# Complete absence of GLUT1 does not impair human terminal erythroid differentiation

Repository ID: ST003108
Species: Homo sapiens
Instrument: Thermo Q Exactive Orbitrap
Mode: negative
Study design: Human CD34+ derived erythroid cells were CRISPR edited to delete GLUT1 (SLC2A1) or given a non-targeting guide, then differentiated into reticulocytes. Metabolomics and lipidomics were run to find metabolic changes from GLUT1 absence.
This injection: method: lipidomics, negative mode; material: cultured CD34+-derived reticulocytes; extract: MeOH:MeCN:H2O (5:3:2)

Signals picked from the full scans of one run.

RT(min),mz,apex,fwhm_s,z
1.84,348.2756,1.5e4,9,-
1.84,437.2546,9.1e4,2,-
1.84,350.1255,6.4e4,2,-
1.84,483.2753,6.1e4,2,1
1.84,525.6654,2.9e4,3,2
1.84,256.1999,1.4e4,24,-
1.84,195.0769,1.1e4,4,-
1.84,209.1178,9.0e3,6,-
1.84,185.9104,8.7e3,4,-
1.85,497.3121,6.5e4,2,-
1.85,183.1382,3.6e4,56,-
1.85,299.0265,2.1e4,22,-
1.85,567.2604,1.8e4,2,-
1.85,516.2733,1.5e4,8,-
1.85,251.1650,1.1e4,3,-
1.85,157.0497,9.8e3,9,-
1.86,453.2860,4.1e4,2,-
1.86,267.1967,3.3e4,17,-
1.86,355.2493,1.7e4,8,-
1.86,428.8736,1.5e4,4,-
1.86,1346.0557,1.4e4,2,-
1.87,377.2335,4.4e4,3,-
1.87,245.9029,9.8e3,3,-
1.87,214.1081,8.8e3,6,-
1.88,350.2103,6.5e4,11,-
1.88,379.1561,2.7e4,2,-
1.88,382.1308,2.1e4,2,-
1.88,495.2155,1.9e4,5,-
1.88,430.8708,1.6e4,3,-
1.88,179.7461,1.3e4,2,-
1.88,203.9994,1.3e4,38,-
1.88,373.1853,1.2e4,2,-
1.88,197.0814,9.6e3,10,-
1.88,818.1596,8.5e3,5,-
1.88,321.1743,5.3e4,2,1
1.88,585.2866,1.8e4,2,-
1.88,139.0753,1.3e4,20,-
1.88,144.0444,9.2e3,2,-
1.88,226.1195,8.7e3,4,-
1.89,242.1396,1.1e4,10,-
1.89,175.0869,1.1e4,14,-
1.89,251.1289,1.0e4,8,-
1.89,201.0763,8.4e3,4,-
1.89,293.2125,3.5e4,5,-
1.89,317.9766,2.7e4,62,-
1.89,445.2595,1.7e4,2,-
1.89,382.3078,1.1e4,5,-
1.89,208.0974,1.0e4,9,-
1.89,461.1162,9.6e3,9,-
1.89,447.1344,9.6e3,4,-
1.90,567.3331,5.1e4,2,-
1.90,894.1576,1.3e4,7,-
1.90,148.9691,1.0e4,8,-
1.91,291.1967,5.1e4,2,-
1.91,235.1702,3.7e4,2,-
1.91,501.1348,3.1e4,2,-
1.91,467.3013,1.4e4,2,-
1.91,295.2279,1.7e5,4,1
1.91,473.2011,2.1e4,3,-
1.91,305.1763,1.8e4,2,-
1.91,437.2082,1.2e4,16,-
1.91,255.1602,1.0e4,2,-
1.91,182.8608,1.0e4,9,-
1.91,163.0605,9.8e3,6,-
1.91,877.1381,8.3e3,2,-
1.92,365.2333,2.0e4,2,-
1.92,285.2708,8.0e3,2,-
1.93,537.3225,1.5e5,2,1
1.93,835.4286,1.9e4,2,-
1.93,281.2124,1.9e4,17,-
1.93,383.2805,1.1e4,6,-
1.93,243.1349,8.3e3,4,-
1.93,241.1192,7.9e3,6,-
1.93,314.0778,6.2e4,3,-
1.93,315.0752,4.0e4,3,-
1.93,429.3009,1.9e4,2,-
1.93,158.0894,9.3e3,12,-
1.93,338.9889,8.5e3,4,-
1.93,201.0765,8.4e3,2,-
1.94,367.2129,4.3e4,2,-
1.94,298.0461,3.3e4,3,-
1.94,299.0439,2.9e4,3,-
1.94,195.0769,1.1e4,3,-
1.94,245.1504,1.1e4,10,-
1.94,231.9434,9.0e3,6,-
1.95,141.0179,1.0e4,4,-
1.95,251.1652,8.4e3,3,-
1.95,323.1686,4.7e4,6,-
1.95,526.6731,3.3e4,5,2
1.95,387.0610,3.2e4,2,-
1.95,245.9030,1.2e4,6,-
1.95,182.9495,1.1e4,5,-
1.95,306.2005,9.7e3,5,-
1.97,516.2732,1.3e4,2,-
1.97,171.0767,1.2e4,18,-
1.97,198.0766,1.1e4,19,-
1.97,137.0345,1.1e4,2,-
1.97,816.1799,1.1e4,4,-
1.97,818.1591,1.0e4,4,-
1.97,1118.2121,1.0e4,4,-
1.97,153.0547,8.4e3,5,-
1.98,291.1604,1.5e5,3,-
1.98,497.2914,6.4e4,2,-
1.98,913.4263,5.1e4,3,1
1.98,327.2543,3.0e4,6,-
1.98,456.2091,1.8e4,2,-
1.99,279.1637,1.4e5,3,1
1.99,247.1702,1.2e5,3,-
1.99,519.2964,1.1e5,4,1
1.99,501.6654,5.2e4,4,2
1.99,539.3387,5.2e4,3,-
1.99,249.1493,2.9e4,4,-
1.99,485.2107,1.8e4,2,-
1.99,985.4463,1.2e4,3,-
1.99,397.3323,1.2e4,2,-
1.99,492.2198,7.6e4,3,2
1.99,257.2122,4.7e4,6,-
1.99,321.2199,1.5e4,3,-
1.99,146.0713,1.1e4,7,-
1.99,393.9624,1.0e4,4,-
2.00,537.3224,1.2e5,2,-
2.00,413.2097,5.9e4,2,-
2.00,319.2279,4.1e4,4,-
2.00,477.2138,3.6e4,4,2
2.00,448.1742,3.1e4,4,-
2.00,432.1791,3.1e4,3,-
2.00,941.4568,2.1e4,2,-
2.00,543.2158,1.9e4,3,-
2.00,506.2354,1.5e4,2,-
2.00,817.1572,1.3e4,7,-
2.00,205.0976,1.2e4,9,-
2.01,393.2648,1.5e5,2,1
2.01,701.3335,9.4e4,3,1
2.01,183.0109,3.8e4,3,-
2.01,568.2679,1.9e4,3,-
2.01,505.2276,1.7e4,4,-
2.01,227.9895,1.4e4,30,-
2.01,151.0390,1.1e4,40,-
2.02,393.1719,6.6e4,3,-
2.02,396.1460,5.4e4,3,-
2.02,162.0605,4.1e4,3,-
2.02,182.9206,3.1e4,85,-
2.02,555.3327,1.6e4,2,-
2.02,249.8919,1.5e4,28,-
2.02,223.1699,1.4e4,3,-
2.02,210.1130,1.3e4,32,-
2.02,811.5327,1.1e4,6,-
2.02,199.9012,1.1e4,3,-
2.02,237.1242,9.2e3,3,-
2.03,441.2528,9.9e4,2,1
2.03,507.3117,8.5e4,3,1
2.03,605.3336,7.4e4,2,1
2.03,593.3334,5.7e4,2,1
2.03,656.3291,4.3e4,2,-
2.03,495.3811,3.9e4,2,-
2.03,573.3305,1.7e4,2,-
2.03,548.2629,1.7e4,3,-
2.03,514.6730,1.6e4,8,-
2.03,244.1553,1.3e4,22,-
2.03,224.1288,1.3e4,46,-
2.03,167.0897,1.3e4,41,-
2.03,231.1429,1.2e4,29,-
2.03,196.1086,8.9e3,4,-
2.03,485.2789,4.5e4,3,-
2.03,529.3049,3.1e4,2,-
2.03,512.2352,2.1e4,2,-
2.03,555.2967,2.0e4,2,-
2.03,445.2957,1.6e4,2,-
2.03,883.4175,1.4e4,3,-
2.03,241.1444,1.3e4,35,-
2.03,229.1085,1.2e4,23,-
2.03,284.1617,1.1e4,7,-
2.03,162.0187,1.1e4,11,-
2.04,291.2002,7.6e4,3,1
2.04,551.3017,3.4e4,2,-
2.04,325.0785,3.0e4,3,-
2.04,509.3270,1.6e4,2,-
2.04,476.2247,1.1e4,2,-
2.04,253.1808,1.1e4,14,-
2.04,209.1541,1.1e4,3,-
2.04,632.1727,2.9e4,14,-
2.04,285.2072,2.4e4,15,-
2.04,373.0452,1.9e4,13,-
2.04,953.4559,1.9e4,2,-
2.04,591.3169,1.3e4,3,-
2.05,674.1838,7.2e4,29,-
2.05,392.1481,3.8e4,3,-
2.05,228.9789,3.7e4,64,-
2.05,544.3049,3.0e4,5,-
2.05,364.2261,3.0e4,12,-
2.05,579.3334,2.5e4,2,-
2.05,183.0574,2.3e4,2,-
2.06,408.1428,2.9e4,2,-
2.06,230.1547,2.4e4,2,-
2.06,407.2655,1.7e4,7,-
2.06,345.2436,1.1e4,2,-
2.07,555.2730,1.3e5,4,1
2.07,619.2893,1.0e5,3,1
2.07,533.2920,7.7e4,3,1
2.07,445.3108,5.0e4,2,-
2.07,429.3014,4.0e4,2,-
2.07,299.2230,2.6e4,10,-
2.07,493.2964,2.6e4,2,-
2.07,547.3072,2.4e4,2,-
2.07,549.3591,2.0e4,2,-
2.07,648.1679,1.3e4,6,-
2.07,633.1762,1.1e4,3,-
2.07,675.1868,3.5e4,21,-
2.07,237.1130,1.5e4,2,-
2.07,294.1795,1.3e4,3,-
2.07,225.1605,1.2e4,9,-
2.07,206.0931,1.2e4,3,-
2.08,306.0767,9.9e4,3,-
2.08,421.2267,8.2e4,3,-
2.08,368.1114,3.9e4,4,-
2.08,691.2180,3.4e4,13,-
2.08,929.5797,2.9e4,2,1
2.08,249.1859,1.7e4,2,-
2.08,495.3689,1.7e4,2,-
2.08,538.3280,1.4e4,4,-
2.09,352.1160,5.2e4,3,-
2.09,180.9227,4.5e4,92,-
2.09,374.3277,4.3e4,3,-
2.09,657.4015,4.2e4,2,-
2.09,337.1847,3.0e4,7,-
2.09,548.2633,2.9e4,3,-
2.09,467.3380,2.9e4,2,-
2.09,321.2435,2.2e4,5,-
2.09,925.4622,2.1e4,2,-
2.09,225.9262,1.8e4,43,-
2.09,315.0755,1.2e4,3,-
2.09,245.1504,1.2e4,4,-
2.09,238.9479,1.1e4,7,-
2.09,285.2708,9.1e3,4,-
2.09,253.1444,9.1e3,2,-
2.09,585.3437,1.1e5,2,1
2.09,281.1735,8.8e4,3,-
2.09,611.0371,8.3e4,2,-
2.09,761.3911,7.9e4,3,1
2.09,323.1899,4.9e4,3,1
2.09,295.1551,3.6e4,2,-
2.09,211.1699,3.4e4,19,-
2.09,601.3388,2.8e4,4,-
2.09,602.3331,2.3e4,2,-
2.09,923.4464,2.2e4,2,-
2.09,174.9331,1.6e4,22,-
2.09,690.1790,1.6e4,11,-
2.09,1117.2124,1.4e4,9,-
2.09,162.9389,9.8e3,3,-
2.10,690.2148,7.7e4,18,-
2.10,329.1610,6.5e4,3,-
2.10,220.1464,4.6e4,3,-
2.10,498.2628,4.2e4,4,-
2.10,273.1348,4.1e4,3,-
2.10,275.1657,2.0e4,9,-
2.10,211.9187,1.5e4,36,-
2.10,216.8534,1.5e4,27,-
2.10,269.1760,1.2e4,4,-
2.10,284.1618,1.2e4,4,-
2.10,586.1673,1.1e4,5,-
2.10,191.0820,1.0e4,5,-
2.11,567.2967,1.1e5,3,1
2.11,555.3329,8.7e4,4,1
2.11,940.5752,6.0e4,3,-
2.11,526.3145,4.4e4,2,-
2.11,570.3219,2.4e4,4,-
2.11,631.1645,1.1e4,7,-
2.11,251.1288,1.1e4,5,-
2.11,159.0653,1.0e4,5,-
2.12,694.3583,6.0e4,3,-
2.12,312.0854,4.8e4,4,-
2.12,589.3388,3.9e4,4,-
2.12,328.0803,1.8e4,4,-
2.12,219.1135,1.1e4,6,-
2.13,367.2160,3.9e4,2,-
2.13,341.2696,3.0e4,4,-
2.13,197.9059,2.4e4,33,-
2.13,611.3959,2.0e4,3,-
2.13,201.8584,1.9e4,33,-
2.13,367.2852,1.4e4,3,-
2.13,185.9104,1.4e4,9,-
2.13,157.0497,1.2e4,4,-
2.13,209.1541,1.1e4,3,-
2.13,255.1602,1.1e4,5,-
2.14,283.2280,8.4e4,14,1
2.14,655.3856,3.7e4,5,-
2.14,718.3814,3.6e4,2,-
2.14,195.8546,1.8e4,35,-
2.14,383.2804,1.5e4,7,-
2.14,199.8498,1.2e4,18,-
2.15,410.1618,7.0e4,3,-
2.15,407.1873,6.4e4,2,-
2.15,147.7889,4.8e4,2,-
2.15,570.2840,4.1e4,2,-
2.15,339.1392,3.6e4,3,-
2.15,424.2471,3.5e4,2,-
2.15,173.8815,3.3e4,40,-
2.15,904.5565,2.9e4,5,-
2.15,183.0111,2.8e4,3,-
2.15,416.3747,2.1e4,3,-
2.15,211.9461,1.8e4,41,-
2.15,652.3335,1.8e4,4,-
2.15,631.3498,1.8e4,3,-
2.15,210.9494,1.7e4,33,-
2.15,722.3893,1.6e4,2,-
2.15,168.8353,1.5e4,32,-
2.15,152.9103,1.1e4,6,-
2.15,461.1161,1.0e4,7,-
2.15,315.1814,9.8e3,3,-
2.16,388.1581,4.5e4,3,-
2.16,685.3958,2.4e4,2,-
2.16,455.3381,2.3e4,3,-
2.16,197.8515,2.3e4,34,-
2.16,521.3122,1.6e4,3,-
2.16,235.1702,1.2e4,5,-
2.16,181.0862,1.1e4,5,-
2.16,678.3499,9.1e4,2,1
2.16,608.3572,8.5e4,2,1
2.16,305.2157,4.4e4,3,-
2.16,261.1500,3.1e4,4,-
2.16,202.0288,2.4e4,6,-
2.16,613.3390,1.8e4,2,-
2.16,775.3373,1.7e4,2,-
2.16,771.4322,1.3e4,2,-
2.16,173.0446,1.1e4,7,-
2.17,620.3443,1.3e5,2,1
2.17,571.2894,1.1e5,3,1
2.17,249.1859,8.0e4,3,-
2.17,237.1130,6.4e4,2,-
2.17,653.3697,4.4e4,2,-
2.17,552.2950,3.9e4,2,-
2.17,496.2679,3.9e4,2,-
2.17,376.3068,1.5e4,2,-
2.17,209.0926,1.3e4,4,-
2.17,210.1131,1.3e4,9,-
2.17,140.0817,1.2e4,2,-
2.18,549.3435,5.9e4,2,-
2.18,593.0265,4.2e4,2,-
2.18,483.2733,4.0e4,4,-
2.18,431.3165,3.7e4,2,-
2.18,664.0657,3.7e4,3,-
2.18,809.3904,2.6e4,2,-
2.18,408.2521,2.2e4,2,-
2.18,174.1127,1.7e4,51,-
2.18,269.1396,1.2e4,2,-
2.18,625.3751,4.4e4,2,-
2.18,552.3307,3.9e4,4,-
2.18,479.3015,3.8e4,2,-
2.18,722.4069,3.2e4,2,-
2.18,716.3639,2.0e4,2,-
2.18,341.1607,1.9e4,11,-
2.19,566.3101,1.5e5,2,-
2.19,613.0327,5.2e4,3,-
2.19,591.2256,4.6e4,3,1
2.20,624.3158,7.2e4,3,1
2.20,515.6808,2.9e4,7,-
2.20,265.1808,2.5e4,2,-
2.20,494.1825,1.3e4,2,-
2.20,231.1429,1.2e4,14,-
2.20,162.0186,1.0e4,4,-
2.21,482.3488,6.4e4,2,-
2.21,615.2963,6.0e4,3,1
2.21,220.1464,3.3e4,3,-
2.21,461.2493,1.5e4,4,-
2.21,396.2487,1.3e4,2,-
2.22,225.1856,1.5e5,5,1
2.22,553.3172,1.3e5,2,1
2.22,450.2627,1.3e5,3,1
2.22,941.4568,4.7e4,2,1
2.22,621.3047,4.1e4,3,-
2.22,771.4331,3.0e4,2,-
2.22,211.9288,1.6e4,16,-
2.22,174.9538,1.3e4,5,-
2.22,403.1957,1.3e4,3,-
2.22,713.3525,7.1e4,2,1
2.22,373.0452,3.7e4,4,-
2.22,150.0080,2.8e4,3,-
2.22,441.2373,1.9e4,5,-
2.22,151.0053,1.8e4,2,-
2.22,576.2951,1.2e4,4,-
2.22,1115.2127,1.2e4,13,-
2.23,597.3049,7.2e4,4,1
2.23,460.2449,6.4e4,8,-
2.23,522.2835,5.7e4,4,1
2.23,234.1497,4.3e4,3,-
2.23,166.0395,3.8e4,3,-
2.23,654.3049,2.5e4,5,-
2.23,323.2592,2.4e4,10,-
2.23,463.2193,2.1e4,8,-
2.23,295.1552,1.6e4,3,-
2.23,347.2592,1.5e4,6,-
2.24,307.1948,1.2e5,3,1
2.24,275.2016,7.7e4,3,-
2.24,599.3232,6.1e4,3,-
2.24,639.2638,4.7e4,2,-
2.24,683.3227,4.7e4,3,1
2.24,619.3496,4.2e4,10,-
2.24,699.3209,4.1e4,2,-
2.24,727.4067,3.6e4,2,-
2.24,235.1336,2.5e4,62,-
